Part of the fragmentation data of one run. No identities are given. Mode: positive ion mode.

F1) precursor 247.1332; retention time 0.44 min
104.0485:50.6,
118.0856:47.0,
130.0503:47.0,
130.9984:47.0,
136.1109:48.2,
144.0814:54.1,
149.9130:51.8,
155.1283:63.5,
166.0828:45.9,
171.1098:40.0,
173.0955:56.5,
183.1128:51.8,
184.0539:38.8,
184.0939:83.5,
187.1066:34.1,
189.1210:44.7,
194.1432:15.3,
203.0840:72.9,
212.0812:37.6,
213.0939:51.8,
227.0898:45.9,
230.1022:100.0,
245.0447:45.9

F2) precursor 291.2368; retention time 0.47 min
90.9868:8.3,
127.8875:10.4,
130.9052:9.2,
131.9981:11.2,
133.0703:11.0,
140.0420:6.3,
142.1174:7.7,
144.1006:8.1,
154.9801:8.8,
158.1172:9.0,
158.9441:4.6,
159.8210:9.2,
160.0525:11.2,
160.1303:100.0,
160.9072:6.3,
161.0587:8.1,
161.1341:15.8,
174.9071:4.2,
177.0349:8.1,
181.0720:4.4,
194.1711:10.0,
214.1354:7.7,
228.1229:8.8,
229.1430:6.5,
231.0479:5.2,
231.1265:4.8,
250.1618:7.9,
254.1405:7.7,
258.8545:7.3,
272.1554:10.0,
273.1675:9.6,
273.2136:8.5,
275.1126:8.5,
275.2173:5.2,
283.1111:6.9

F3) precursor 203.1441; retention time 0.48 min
98.9820:77.2,
102.0607:91.2,
112.0177:71.9,
120.0838:100.0,
120.1143:84.2,
125.8410:85.9,
128.9498:59.6,
132.1024:85.9,
138.9679:56.2,
144.0816:94.7,
145.9269:75.5,
155.1087:71.9,
157.1279:93.0,
157.1503:63.2,
158.9442:45.6,
162.0747:93.0,
173.9872:89.5,
175.1362:24.6,
183.1319:89.5,
185.1145:56.2,
186.9539:66.7,
201.1350:80.7,
201.1971:79.0

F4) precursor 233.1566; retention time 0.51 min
111.0779:56.6,
117.0672:39.4,
128.9882:38.4,
130.9621:37.4,
131.0009:41.4,
134.1147:28.3,
135.0567:50.5,
135.1099:37.4,
143.9502:33.3,
146.0423:31.3,
146.9769:38.4,
147.1169:34.4,
152.9918:39.4,
156.0122:37.4,
169.9965:54.6,
172.0709:34.4,
176.9714:31.3,
184.9137:43.5,
185.1573:32.3,
188.1127:61.6,
189.9514:27.3,
191.0722:45.5,
196.9487:32.3,
215.1327:41.4,
216.1263:34.4,
219.0177:50.5,
225.0524:25.3,
227.0541:43.5,
231.0847:100.0,
231.1659:25.3

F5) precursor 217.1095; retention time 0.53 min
78.9138:22.7,
108.9258:70.7,
116.0662:40.0,
124.9718:65.3,
125.9839:38.7,
132.0987:62.7,
150.8210:8.0,
152.9671:53.3,
155.1408:56.0,
171.0177:18.7,
173.0799:73.3,
173.1245:49.3,
174.9881:100.0,
176.1198:10.7,
176.9369:80.0,
177.0004:56.0,
177.0428:46.7,
177.9443:57.3,
179.0371:46.7,
189.0171:69.3,
190.1132:68.0,
193.0000:46.7,
195.9834:58.7,
200.0525:34.7,
201.1207:37.3,
203.1353:36.0,
215.0158:61.3,
215.0829:54.7,
215.1339:34.7

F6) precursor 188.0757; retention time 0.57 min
117.0586:13.5,
118.0624:64.9,
129.0538:51.4,
132.1007:66.2,
134.9550:58.1,
141.0897:62.2,
143.0703:100.0,
143.1157:62.2,
144.0768:86.5,
144.8566:21.6,
145.9268:44.6,
146.0567:50.0,
163.9432:70.3,
168.9931:24.3,
170.0510:45.9,
171.0621:41.9,
186.1118:40.5

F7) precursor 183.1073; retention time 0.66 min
111.0821:50.5,
118.0598:45.2,
122.0568:54.8,
123.8929:32.3,
127.0405:16.1,
140.9834:51.6,
141.0968:39.8,
141.9601:76.4,
165.0523:36.5,
167.1028:51.6,
172.0448:57.0,
181.0689:100.0

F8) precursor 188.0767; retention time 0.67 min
106.9925:91.2,
115.0541:50.9,
116.0488:85.9,
117.0648:64.9,
117.9626:85.9,
118.0666:89.5,
124.1235:66.7,
125.0031:64.9,
125.0943:78.9,
125.9907:80.7,
127.0540:91.2,
130.0165:75.4,
140.9858:73.7,
141.0614:66.7,
142.0748:68.4,
143.0698:75.4,
144.0766:100.0,
146.0566:91.2,
147.0603:54.4,
149.9621:64.9,
151.0388:73.7,
167.9762:52.6,
168.9784:68.4,
170.0563:22.8,
170.9789:98.2,
173.0932:31.6

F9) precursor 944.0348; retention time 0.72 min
122.0722:87.0,
150.8651:10.9,
260.7215:78.3,
353.1530:73.9,
409.0251:95.7,
412.4898:39.1,
457.0977:32.6,
518.7656:100.0,
694.7956:43.5,
707.1144:13.0,
725.8063:91.3,
771.8852:93.5,
812.8610:65.2,
852.8958:37.0,
855.8218:97.8,
868.3791:97.8,
911.0275:54.3

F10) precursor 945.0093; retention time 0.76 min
122.0743:70.0,
129.0447:66.7,
292.1224:71.7,
383.0826:45.0,
576.8104:66.7,
584.4592:63.4,
618.8758:63.4,
667.3428:8.3,
680.8234:51.7,
690.8091:58.3,
702.9713:100.0,
710.1552:56.7,
725.4309:65.0,
737.5199:65.0,
781.9420:81.7,
782.7936:43.3,
793.3696:70.0,
810.7570:16.7,
845.0673:86.7,
875.3718:55.0,
883.0195:55.0,
940.5889:66.7

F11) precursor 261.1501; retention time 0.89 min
97.9886:68.5,
129.0199:85.2,
132.1011:59.3,
158.1124:94.5,
187.9218:75.9,
198.1084:85.2,
205.0261:100.0,
231.7444:70.4,
244.1114:57.4

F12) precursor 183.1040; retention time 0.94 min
97.9667:68.7,
97.9730:56.2,
97.9773:70.3,
109.0839:25.0,
109.9775:76.5,
114.9538:62.5,
115.9632:64.1,
131.0352:15.6,
131.0808:70.3,
139.9646:78.1,
141.9596:76.5,
142.0418:68.7,
142.9564:50.0,
143.9542:67.2,
146.9964:82.8,
149.0618:78.1,
153.1620:17.2,
159.9672:68.7,
163.1036:93.8,
164.0658:60.9,
166.0191:59.4,
167.1056:75.0,
170.9036:51.6,
180.8876:51.6,
181.0787:100.0

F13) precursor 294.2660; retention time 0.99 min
98.0694:23.7,
98.0909:30.1,
116.1024:23.1,
123.8575:2.9,
134.1010:15.6,
135.0036:20.2,
135.1146:23.1,
142.1192:48.6,
160.1290:100.0,
160.1509:31.2,
161.1373:26.0,
200.7824:17.9,
206.9999:5.8,
208.7847:18.5,
235.9533:17.9,
237.2390:9.8,
248.9485:18.5,
261.0816:31.8,
271.9587:10.4

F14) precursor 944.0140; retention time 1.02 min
100.0084:84.9,
175.1126:100.0,
290.0176:35.8,
366.1548:39.6,
401.0789:52.8,
445.8753:62.2,
472.0337:30.2,
512.4168:11.3,
513.9542:45.3,
521.9938:92.5,
564.8573:9.4,
669.1852:90.6,
682.0033:39.6,
733.0092:49.1,
778.4573:69.8,
782.3267:75.5,
792.8883:62.2,
795.1539:45.3,
842.0019:84.9,
852.9952:58.5,
855.3276:69.8,
861.3740:64.1,
939.7843:73.6

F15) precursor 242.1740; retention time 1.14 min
120.9797:34.2,
140.0445:78.1,
143.0777:53.4,
155.0692:43.8,
168.0716:61.6,
170.8020:50.7,
182.8763:26.0,
183.0539:57.5,
183.1032:100.0,
187.0743:61.6,
209.0782:49.3,
218.9914:43.8,
222.0383:79.4,
223.1666:60.3

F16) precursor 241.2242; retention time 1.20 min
123.0747:32.3,
125.0208:30.8,
125.9795:40.8,
149.0398:31.5,
158.9768:30.8,
166.9819:33.1,
171.0751:29.2,
181.0480:33.8,
181.0785:46.9,
183.0984:100.0,
184.0919:24.6,
195.1188:31.5,
195.9919:26.1,
198.9619:13.8,
199.9963:26.1,
205.2004:38.5,
207.2146:29.2,
208.0664:41.5,
214.1559:33.8,
223.1962:26.9,
225.1181:43.8,
227.0871:31.5,
239.0170:43.8,
239.1432:33.1,
239.1647:30.8,
239.2663:10.0

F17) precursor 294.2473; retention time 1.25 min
86.8807:12.7,
102.0849:14.7,
112.1081:15.0,
114.0891:12.4,
157.0681:12.4,
160.0502:12.7,
160.1324:100.0,
161.1321:10.1,
167.1415:14.7,
178.9654:12.4,
179.0665:14.5,
180.0746:13.3,
182.0778:12.1,
183.0992:15.6,
208.8883:9.0,
209.1127:10.4,
231.0148:11.6,
234.9425:9.5,
235.0432:8.7,
236.0358:11.8,
236.1551:11.3,
236.9540:9.0,
250.8172:8.1,
255.2333:11.3,
266.0215:2.9,
277.0795:10.7,
294.2498:13.9

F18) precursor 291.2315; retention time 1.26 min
75.9093:19.0,
125.0987:27.5,
128.1173:25.5,
142.1199:23.0,
146.1097:16.0,
158.1149:19.0,
160.1334:100.0,
161.0639:27.5,
161.1286:24.5,
183.1024:22.0,
189.0256:26.5,
192.0280:23.0,
192.1411:18.5,
205.0318:17.0,
219.1858:21.0,
228.7547:4.0,
230.1143:12.0,
233.0216:16.0,
245.7528:10.0,
245.8308:5.5,
261.7155:13.5,
273.2237:11.5,
274.2226:33.5,
276.1527:26.0,
278.9543:14.5,
289.1302:23.0,
289.2047:22.5

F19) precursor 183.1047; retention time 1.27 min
97.9631:6.3,
98.9643:41.4,
115.9610:34.2,
121.0629:39.6,
123.0416:40.5,
123.0836:33.3,
125.0543:43.2,
125.0965:39.6,
125.9840:28.8,
126.9509:33.3,
127.9147:40.5,
139.0712:30.6,
140.9622:46.9,
141.9580:100.0,
142.1010:16.2,
142.1223:26.1,
142.9611:50.4,
152.9895:36.9,
154.0523:15.3,
155.8036:18.9,
159.8111:8.1,
159.9520:53.1,
161.0614:57.7,
163.9383:36.9,
165.0895:36.9,
167.0695:36.9,
181.0427:21.6,
181.0711:66.7,
181.0915:36.0

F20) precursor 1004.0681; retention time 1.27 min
112.9106:3.8,
165.8780:13.3,
205.0860:17.7,
315.0743:28.5,
353.2617:29.7,
485.0022:22.2,
545.8496:29.1,
582.7961:21.5,
646.6487:18.4,
698.6781:19.0,
839.6155:12.7,
846.3356:12.7,
873.7011:7.0,
879.8887:20.3,
885.3519:12.7,
920.0969:13.3,
944.0031:100.0,
945.0053:19.0,
994.9236:14.6

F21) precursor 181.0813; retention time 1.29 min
96.0558:24.8,
97.9689:33.1,
113.9636:25.6,
114.9555:22.6,
116.0145:35.3,
124.0458:30.1,
133.0039:35.3,
141.9568:100.0,
142.9586:22.6,
153.0510:34.6,
155.0666:28.6,
160.0577:33.8,
161.0335:39.1,
161.0580:36.1,
162.0808:36.8,
163.9841:15.8,
172.1388:43.6,
179.0612:23.3

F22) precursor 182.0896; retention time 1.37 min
100.9300:39.0,
114.9580:34.0,
124.0525:58.0,
136.0763:51.0,
139.9715:39.0,
141.8306:49.0,
141.9583:100.0,
142.9634:36.0,
155.0693:45.0,
156.1416:64.0,
159.9746:36.0,
162.0605:38.0,
162.9993:36.0,
180.1360:18.0,
180.1654:8.0

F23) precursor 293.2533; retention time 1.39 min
141.1016:22.7,
142.1176:30.6,
142.1437:21.3,
160.1311:100.0,
161.0588:19.9,
161.1321:19.4,
162.1315:25.9,
165.0537:20.4,
203.9731:12.0,
206.2418:17.6,
210.0260:5.1,
219.1710:18.0,
223.0298:4.2,
231.8565:6.9,
233.0705:25.0,
233.1644:15.7,
235.0889:13.4,
235.1652:14.8,
237.2144:19.0,
249.0930:15.7,
251.2082:15.7,
255.2365:22.2,
267.9434:21.3,
273.2138:22.7,
277.1789:6.0,
291.1982:37.0,
291.2695:32.9

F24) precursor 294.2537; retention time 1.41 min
74.9706:9.0,
108.8656:14.0,
147.8710:11.6,
159.0094:3.3,
160.1310:100.0,
160.1936:5.6,
177.0906:31.9,
179.9513:12.3,
197.0018:15.9,
210.7504:14.3,
221.0784:7.3,
221.9551:8.6,
224.9956:16.9,
252.1363:12.6

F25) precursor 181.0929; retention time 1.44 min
89.1115:62.0,
97.0355:48.1,
97.0629:65.8,
122.0370:46.8,
124.0503:62.0,
135.0475:43.0,
140.9503:55.7,
141.9657:100.0,
141.9847:27.9,
155.0740:48.1,
159.9645:35.4,
164.0554:17.7,
165.0025:73.4,
165.0868:48.1

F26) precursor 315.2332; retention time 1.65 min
102.0869:50.8,
115.0562:62.7,
142.9778:18.6,
149.0564:100.0,
150.8872:8.5,
159.0648:88.1,
175.0863:45.7,
180.8901:72.9,
181.0829:89.8,
193.0609:57.6,
216.1352:77.9,
217.1986:100.0,
221.0306:72.9,
226.0957:61.0,
227.0063:62.7,
227.1293:81.3,
235.0920:86.4,
239.0448:52.5,
242.8321:57.6,
253.1614:79.7,
256.0925:54.2,
256.8766:55.9,
272.8916:76.2,
299.0995:57.6

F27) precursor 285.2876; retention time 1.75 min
89.0571:71.2,
128.9770:59.3,
129.0697:59.3,
153.1323:91.5,
181.0802:17.0,
181.1150:37.3,
193.0830:28.8,
221.0075:72.9,
223.0863:62.7,
225.1062:47.5,
265.1361:33.9,
269.2154:57.7,
283.1414:100.0

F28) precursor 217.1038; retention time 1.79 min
103.9513:14.6,
117.0715:16.1,
137.0996:18.5,
141.0897:19.0,
144.0826:55.1,
144.1043:12.2,
160.9678:19.5,
162.8671:4.9,
173.0303:20.0,
183.0969:34.6,
215.2086:26.8,
217.1018:100.0

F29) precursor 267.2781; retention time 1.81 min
104.8643:8.2,
113.9785:91.8,
137.1299:45.9,
155.0170:65.6,
164.9079:80.3,
177.0005:60.6,
212.0438:100.0,
219.0119:77.1,
221.0961:42.6,
229.0919:67.2,
233.0032:68.8,
265.1352:70.5

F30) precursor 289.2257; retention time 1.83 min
95.0170:10.5,
98.0615:49.5,
119.0436:48.4,
123.0457:66.3,
139.0385:100.0,
140.0471:50.5,
160.1281:44.2,
161.0596:45.3,
179.0718:27.4,
182.0052:15.8,
190.0611:37.9,
198.9310:33.7,
216.0941:38.9,
221.1494:50.5,
228.1921:6.3,
242.9436:31.6,
259.2037:52.6,
273.0032:42.1,
273.2310:56.8,
274.2443:41.1,
276.0996:36.8,
281.1189:53.7,
283.0576:32.6

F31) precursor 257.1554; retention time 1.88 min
105.0295:48.3,
121.1001:51.7,
121.9689:42.8,
123.0461:47.2,
128.1078:67.0,
129.0644:74.7,
130.0506:65.9,
146.0183:52.7,
147.0711:35.2,
157.9948:37.4,
187.1832:30.8,
193.0692:12.1,
193.1051:14.3,
197.0047:35.2,
199.0884:33.0,
217.0960:43.9,
219.2065:100.0,
237.2206:38.5,
240.1169:36.3,
241.0182:43.9,
255.1253:39.6,
257.1569:42.8

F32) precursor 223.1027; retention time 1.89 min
136.1298:63.4,
139.9362:84.5,
139.9621:42.2,
140.9055:71.8,
141.9611:100.0,
142.0240:54.9,
143.0158:56.3,
161.9340:33.8,
177.0536:54.9,
180.9865:47.9,
182.9570:43.6,
182.9812:73.2,
189.0557:54.9,
202.0535:60.5,
221.0726:50.7

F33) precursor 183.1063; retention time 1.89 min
97.9713:72.1,
98.0675:67.1,
137.0928:62.0,
141.9557:43.0,
142.9706:55.7,
146.0015:16.5,
146.9915:50.6,
159.9678:46.8,
165.0867:39.2,
167.0952:36.7,
168.0845:68.3,
181.0838:100.0

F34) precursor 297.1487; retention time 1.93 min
103.0565:26.4,
107.0477:44.0,
113.0224:36.8,
115.8839:15.2,
118.0881:14.4,
120.0665:20.0,
120.0817:100.0,
123.0483:33.6,
124.9920:26.4,
130.0506:28.0,
135.1240:38.4,
136.0748:43.2,
161.1348:36.0,
166.0845:28.8,
169.0794:36.0,
187.1152:24.8,
191.0917:40.8,
193.0693:38.4,
193.1301:37.6,
198.9004:8.0,
209.1762:31.2,
235.0830:29.6,
236.1644:45.6,
239.0450:22.4,
239.1281:36.8,
239.2327:29.6,
240.2188:32.8,
251.2273:35.2,
267.1591:36.0,
278.1010:32.8,
279.1378:36.8,
280.1187:42.4,
280.1425:53.6,
281.9341:9.6,
295.1175:44.8,
295.1819:30.4

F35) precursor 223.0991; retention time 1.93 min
111.0193:62.9,
114.9624:77.4,
126.9375:8.1,
131.0056:66.1,
132.9948:72.6,
142.0963:59.7,
161.1373:66.1,
165.1996:77.4,
180.9812:64.5,
181.9249:62.9,
184.9383:100.0,
193.0693:71.0,
197.0802:98.4,
197.1724:61.3,
197.2060:25.8,
207.1404:53.2,
209.0898:75.8,
210.0896:79.1,
221.2562:37.1

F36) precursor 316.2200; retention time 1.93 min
102.0900:29.9,
104.8910:29.9,
110.0735:33.8,
115.0371:23.6,
116.0682:29.3,
150.0573:17.8,
166.9487:33.8,
170.0564:23.6,
194.1562:3.2,
216.1178:32.5,
221.1230:11.5,
227.0064:29.9,
229.0139:18.5,
255.0300:23.6,
255.1635:20.4,
260.0570:16.6,
277.3149:28.0,
297.2336:31.2,
314.1744:28.7,
316.2173:100.0

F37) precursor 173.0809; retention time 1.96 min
119.0480:72.7,
129.1014:67.3,
155.1113:100.0,
171.1039:87.3

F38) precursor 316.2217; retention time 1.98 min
99.0415:19.7,
102.0881:67.1,
111.0822:82.9,
170.0538:71.0,
170.9321:39.5,
191.0366:50.0,
206.8283:39.5,
211.1380:57.9,
216.1225:52.6,
223.0924:55.2,
238.1411:63.1,
244.0743:50.0,
255.0745:51.3,
255.8793:47.4,
260.1469:26.3,
263.1535:39.5,
267.9826:42.1,
283.1048:46.0,
287.8324:56.6,
297.8755:22.4,
298.1504:43.4,
299.0961:55.2,
299.2579:100.0,
302.0323:52.6,
302.3644:34.2

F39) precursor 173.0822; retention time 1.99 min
111.9670:96.5,
113.0182:89.5,
115.0136:96.5,
126.0868:68.4,
128.9838:66.7,
132.0212:84.2,
138.1177:100.0,
148.0454:35.1,
150.0109:73.7,
151.9893:82.5,
154.0424:86.0,
155.0271:31.6,
157.0133:70.2,
170.9712:56.1,
171.0523:54.4,
171.0698:89.5

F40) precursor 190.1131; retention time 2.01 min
114.0615:5.6,
144.1000:92.2,
144.1821:17.8,
144.9598:63.3,
149.9654:80.0,
150.9630:45.6,
167.9763:53.3,
172.0319:48.9,
172.1024:33.3,
188.0686:48.9,
190.1094:100.0

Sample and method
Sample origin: Homo sapiens
Instrument: maXis
Preparation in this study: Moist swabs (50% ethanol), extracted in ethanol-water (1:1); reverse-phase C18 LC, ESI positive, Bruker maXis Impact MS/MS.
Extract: ethanol-water (1:1)
Clinical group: healthy
Method: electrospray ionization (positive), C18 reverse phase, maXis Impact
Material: skin swab
Study: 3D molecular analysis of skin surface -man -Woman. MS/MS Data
